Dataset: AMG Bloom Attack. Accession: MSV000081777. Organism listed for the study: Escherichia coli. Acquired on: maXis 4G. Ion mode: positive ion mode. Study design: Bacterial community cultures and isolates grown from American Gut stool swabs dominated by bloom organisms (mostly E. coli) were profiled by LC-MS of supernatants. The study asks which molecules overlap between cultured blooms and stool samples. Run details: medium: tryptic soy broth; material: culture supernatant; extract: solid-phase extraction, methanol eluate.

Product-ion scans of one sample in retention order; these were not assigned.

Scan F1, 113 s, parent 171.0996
171.102 100
150.012 6
149.928 7
148.013 18
147.056 9
143.117 5
137.067 9
131.952 14
123.096 8
123.044 9
111.041 10
106.966 4
86.094 8
84.958 11

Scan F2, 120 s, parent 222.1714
222.174 81
216.994 5
206.138 6
205.143 19
205.095 4
195.112 4
184.115 6
179.114 4
177.058 3
170.058 4
164.126 12
163.124 100
159.959 4
158.980 6
152.055 5
147.086 5
139.087 4
127.042 3
123.080 3
122.082 18
121.040 6
84.077 4

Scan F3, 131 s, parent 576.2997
576.300 55
573.314 8
500.240 6
470.239 5
468.746 8
468.247 18
428.213 21
420.218 12
419.719 27
406.225 5
405.722 6
363.180 15
331.162 23
315.172 17
314.171 100
300.146 5
266.124 31
259.134 6
249.097 10
245.129 19
237.125 6
235.120 26
226.118 8
221.105 5
218.119 5
217.119 35
216.096 6
213.123 8
207.122 9
176.082 5
166.060 6
155.091 23
120.079 17
110.071 32
101.068 8
84.045 8

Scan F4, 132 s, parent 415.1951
408.201 5
407.202 14
379.211 6
364.185 4
363.682 4
355.171 6
354.682 5
296.150 6
287.148 6
282.148 8
275.149 3
273.140 10
260.139 2
244.139 10
239.103 14
228.117 4
227.112 24
226.118 2
222.076 4
214.125 6
213.122 2
209.104 7
204.105 3
185.093 3
167.095 2
157.096 5
137.077 14
136.075 100
129.103 4
120.080 4
119.050 10
110.070 3
91.053 8
86.095 4
84.045 2
76.041 6

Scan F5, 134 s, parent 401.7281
397.263 3
396.262 10
300.209 2
299.208 26
282.184 4
281.198 7
271.211 3
266.169 3
261.124 12
247.147 3
245.133 10
244.130 100
233.130 8
227.104 14
226.118 3
200.140 5
197.127 2
183.150 6
183.112 3
182.131 6
181.135 9
155.118 6
148.078 2
147.077 28
137.080 2
136.076 24
130.050 14
129.102 14
119.049 3
101.108 5
101.069 2
91.055 2
84.080 41
84.044 4

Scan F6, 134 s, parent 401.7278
396.262 11
338.851 3
300.214 4
299.208 24
282.185 3
281.197 6
271.215 3
266.169 3
261.123 11
247.146 2
245.134 12
244.130 100
233.129 7
227.104 16
226.120 2
219.149 3
200.139 3
197.128 2
183.149 4
183.114 3
182.129 3
181.134 5
155.118 2
147.076 28
147.044 2
136.076 28
130.050 10
129.102 14
115.087 3
101.108 3
101.071 3
85.085 2
84.081 30
84.044 3

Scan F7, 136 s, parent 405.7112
405.709 3
397.201 4
391.196 7
389.186 2
388.686 2
388.189 2
292.129 7
245.133 6
244.130 39
240.138 4
239.150 5
227.103 4
202.085 3
181.098 12
147.076 12
147.045 11
137.078 9
136.076 100
130.050 7
129.102 15
120.080 7
119.049 9
110.070 2
101.069 3
91.054 11
86.096 2
84.081 11
84.043 6

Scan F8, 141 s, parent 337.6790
268.166 4
261.123 15
245.131 10
244.129 100
234.131 2
233.129 18
227.102 11
171.113 16
147.076 17
144.120 5
143.118 69
136.075 8
130.050 13
84.044 6

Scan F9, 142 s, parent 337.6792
268.166 4
261.123 14
245.132 10
244.129 100
234.131 2
233.129 18
227.103 10
171.112 16
147.076 17
144.121 5
143.118 68
136.076 7
130.049 14
116.070 2
115.086 3
84.044 6

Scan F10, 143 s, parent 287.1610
217.134 3
215.132 7
214.130 81
197.104 6
187.137 3
186.135 20
169.107 14
157.108 5
156.095 6
155.082 6
154.098 3
142.096 38
127.086 15
120.081 14
117.073 7
116.070 100
115.085 3
113.071 5
112.086 15
98.058 2

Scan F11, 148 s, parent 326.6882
311.199 3
310.196 15
245.119 10
244.116 100
227.090 16
214.151 2
213.149 19
211.132 4
198.119 2
197.118 16
191.137 4
186.159 4
185.155 46
183.139 3
170.128 2
169.125 24
147.068 23
130.043 14
115.080 3
101.065 3
86.091 35
84.039 6

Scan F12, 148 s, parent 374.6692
342.158 3
340.112 2
261.078 4
246.119 3
245.137 13
244.153 100
243.066 4
235.081 2
234.088 3
233.083 44
226.143 10
217.123 19
215.075 13
188.060 3
186.084 4
185.082 35
168.073 4
167.073 70
147.104 22
140.060 3
139.078 2
136.073 2
134.062 4
130.080 12
129.095 14
122.053 5
120.074 11
116.065 17
110.066 2
104.046 12
102.049 12
94.061 3
86.091 7
84.077 12
84.040 7

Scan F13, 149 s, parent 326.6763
311.186 2
310.185 14
245.111 9
244.108 100
227.082 16
213.141 20
211.125 4
198.110 2
197.111 15
191.130 5
186.152 4
185.149 43
183.132 2
169.119 23
147.063 21
130.038 15
115.076 3
101.061 2
86.089 32
84.037 8

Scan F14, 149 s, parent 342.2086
342.209 21
323.141 3
230.137 10
229.134 100
211.125 10
199.162 3
183.133 8
86.088 15

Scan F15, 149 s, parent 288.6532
252.132 6
251.128 45
224.141 5
223.135 42
211.126 2
206.111 2
183.132 3
179.120 2
178.118 26
138.055 2
117.062 4
116.060 69
111.062 4
110.061 100
95.052 2
93.036 2
87.092 3
86.088 23
83.053 3

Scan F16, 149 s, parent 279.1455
279.146 11
233.143 4
166.071 17
132.093 3
121.073 9
120.070 100
103.044 5
87.091 2
86.088 67

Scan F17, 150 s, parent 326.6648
311.176 3
310.175 15
245.102 11
244.099 100
227.074 15
213.133 18
211.117 4
198.103 2
197.104 15
191.122 5
186.145 4
185.142 41
169.112 21
147.058 20
130.033 10
115.072 3
86.085 29
84.034 5

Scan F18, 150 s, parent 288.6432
252.122 5
251.119 46
224.130 5
223.127 40
206.106 2
183.126 3
179.113 3
178.112 24
161.089 4
138.048 4
117.058 5
116.056 76
111.059 6
110.057 100
95.048 3
93.032 3
86.085 27
83.049 3

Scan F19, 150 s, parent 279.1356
279.134 13
229.131 3
212.120 2
212.077 5
211.120 4
167.062 8
166.066 19
137.055 2
136.059 6
132.088 3
130.035 3
125.054 2
121.069 10
120.066 100
115.074 2
107.037 4
103.040 2
87.089 4
86.086 90
84.070 3

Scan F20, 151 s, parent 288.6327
252.113 7
251.110 58
224.123 5
223.120 46
211.110 2
206.095 3
183.120 3
179.108 2
178.105 19
161.083 4
138.044 4
117.054 4
116.052 81
111.056 4
110.053 100
95.045 2
86.082 28
83.047 2

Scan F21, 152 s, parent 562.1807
562.181 3
361.128 3
360.125 14
316.071 9
230.113 11
229.110 100
203.062 7
185.056 11
175.073 7
157.067 3
141.038 3
130.060 9
104.032 13

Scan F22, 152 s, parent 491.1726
263.078 7
236.092 2
235.090 15
230.104 16
229.102 100
137.047 2
136.044 24

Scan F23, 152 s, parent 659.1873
659.188 25
560.141 4
491.127 2
490.125 16
489.121 62
416.140 4
415.137 17
392.093 4
387.151 8
268.103 10
246.060 13
245.057 100
218.086 3
217.083 22
171.073 4
169.058 4
143.085 4
141.070 3
120.053 6

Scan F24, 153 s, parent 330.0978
316.091 9
273.092 6
269.105 7
268.105 53
268.067 5
246.060 15
245.057 100
229.101 22
227.049 7
225.048 16
218.085 7
217.081 59
213.115 8
213.079 12
197.079 5
195.068 10
194.076 10
186.126 5
185.121 9
185.084 10
174.087 7
171.074 20
169.062 16
148.027 20
143.083 37
141.072 9
130.020 13
129.073 5
128.077 65
121.056 5
120.053 31
116.043 30
115.060 5
102.029 11
86.076 21
84.025 10

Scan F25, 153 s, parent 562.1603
562.159 4
361.113 3
360.110 16
334.065 2
317.058 2
316.060 13
245.068 3
230.103 11
229.102 100
226.067 2
203.056 6
188.027 3
185.049 11
183.107 4
175.067 8
157.060 2
141.032 3
130.057 7
129.072 2
120.053 3
104.028 11
86.076 2

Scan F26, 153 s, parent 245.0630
245.063 100
218.076 2
217.077 11
200.053 1
172.067 8
155.032 1
154.032 45
153.023 7
148.036 2
137.038 2
131.013 1
130.030 1
126.046 1
125.037 1
121.051 2
120.048 40
98.034 4
91.029 2

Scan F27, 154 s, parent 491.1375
344.077 3
263.060 5
235.074 11
230.088 12
229.085 100
137.038 2
136.035 23

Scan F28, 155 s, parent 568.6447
468.088 6
339.090 8
329.071 3
243.053 3
242.069 2
231.036 11
230.036 100
228.095 3
227.044 2
226.042 21
215.065 3
214.085 2
213.015 8
198.057 7
197.061 3
183.086 3
133.016 4
129.058 8
115.047 3
86.067 7
84.052 5

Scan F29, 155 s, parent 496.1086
496.108 4
478.102 4
450.120 4
438.083 2
380.069 5
379.069 23
352.085 20
351.084 100
328.112 8
267.024 4
266.024 38
238.039 3
230.080 3
229.076 4
215.067 5
211.073 5
185.102 3
183.087 26
183.016 5
169.076 2
169.003 4
155.030 2
141.018 3
136.029 3
127.042 3
120.040 2
116.033 2
110.034 4
86.067 6

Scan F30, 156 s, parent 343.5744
311.067 13
310.082 5
243.039 3
231.073 3
230.072 13
230.025 3
229.069 100
217.053 5
216.050 3
215.052 10
214.049 52
213.076 4
207.035 3
197.030 16
186.065 26
183.080 8
183.046 3
170.045 3
169.044 37
157.048 8
156.037 17
155.023 12
154.038 7
152.025 3
142.068 4
142.044 28
140.030 5
139.036 3
132.052 3
127.040 15
120.035 15
115.044 3
113.048 3
113.030 4
112.044 21
86.064 13

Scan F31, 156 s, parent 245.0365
245.036 100
218.058 1
217.052 9
172.048 7
155.019 2
154.016 40
153.009 6
148.021 2
126.031 1
121.039 5
120.036 61
103.015 3
98.023 13
91.020 1

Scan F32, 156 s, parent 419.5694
400.059 3
399.053 14
366.081 3
365.082 28
343.056 2
342.051 2
338.097 6
337.098 37
268.064 2
252.043 10
245.036 13
240.080 4
231.029 9
230.027 100
218.055 4
217.052 25
213.008 17
212.023 2
185.058 2
184.083 2
183.080 17
156.027 2
155.023 22
138.077 2
133.008 5
127.038 12
120.035 12
116.027 6
86.063 10

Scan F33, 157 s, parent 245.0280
245.028 100
218.048 1
217.044 7
172.040 3
155.014 2
154.011 22
153.001 3
148.016 1
130.994 2
125.018 1
121.033 3
120.031 45
103.012 1
98.019 9

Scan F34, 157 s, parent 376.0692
376.068 29
246.030 3
245.029 17
230.064 9
229.060 100
218.048 2
217.044 20
183.075 4
132.047 4
121.033 2
120.031 35
116.023 3
110.026 2
86.061 8

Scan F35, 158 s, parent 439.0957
439.096 72
327.064 7
326.063 35
325.086 9
324.084 58
296.102 4
230.054 5
229.052 41
213.063 4
212.053 10
211.050 100
184.069 5
183.068 42
125.998 2
116.018 18
98.015 3
86.058 34

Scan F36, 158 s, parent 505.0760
277.033 4
249.049 11
230.056 9
230.012 16
229.053 100
226.018 3
136.015 19
86.058 5

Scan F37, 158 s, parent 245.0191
245.019 100
218.028 1
217.038 8
197.036 2
172.035 5
155.011 3
154.004 55
152.998 5
148.008 1
137.007 2
126.021 1
121.026 3
120.027 62
103.009 2
98.014 12
93.027 2
91.016 1
86.058 2

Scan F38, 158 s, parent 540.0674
538.069 2
537.063 8
418.053 7
409.059 6
391.062 3
359.041 2
325.043 4
316.048 7
312.052 4
308.061 9
294.049 4
230.010 3
229.038 3
228.033 14
217.040 2
216.045 9
215.043 100
212.009 3
211.050 12
201.052 9
200.050 61
197.041 2
195.026 7
183.067 15
183.032 8
169.057 4
167.041 4
155.048 14
141.039 9
126.036 4
125.999 7
120.028 2
116.018 3
98.017 5
86.057 23
84.006 2

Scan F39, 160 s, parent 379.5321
374.000 5
345.025 10
344.022 74
342.022 9
326.019 20
316.020 9
269.042 6
268.041 51
247.015 11
246.018 8
245.015 80
230.050 5
230.013 7
229.049 10
229.012 32
228.003 7
226.998 49
219.047 13
218.035 11
217.032 83
199.015 28
197.035 7
194.033 9
183.026 16
172.037 6
171.032 47
169.053 11
169.018 15
143.051 59
141.037 9
120.024 55
119.032 6
118.031 100
102.007 43
86.057 5
84.005 25

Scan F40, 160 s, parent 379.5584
374.025 7
345.050 11
344.046 65
342.049 8
326.043 19
316.039 10
269.063 9
268.060 54
247.032 8
246.034 12
245.032 73
244.030 5
229.030 30
228.016 6
227.013 60
219.064 8
218.050 14
217.048 89
199.028 20
197.050 7
194.046 6
183.041 24
171.045 44
169.066 7
169.029 15
144.065 5
143.061 64
141.046 13
121.036 6
120.033 55
119.042 6
118.040 100
115.041 6
102.014 47
86.062 7
84.011 28
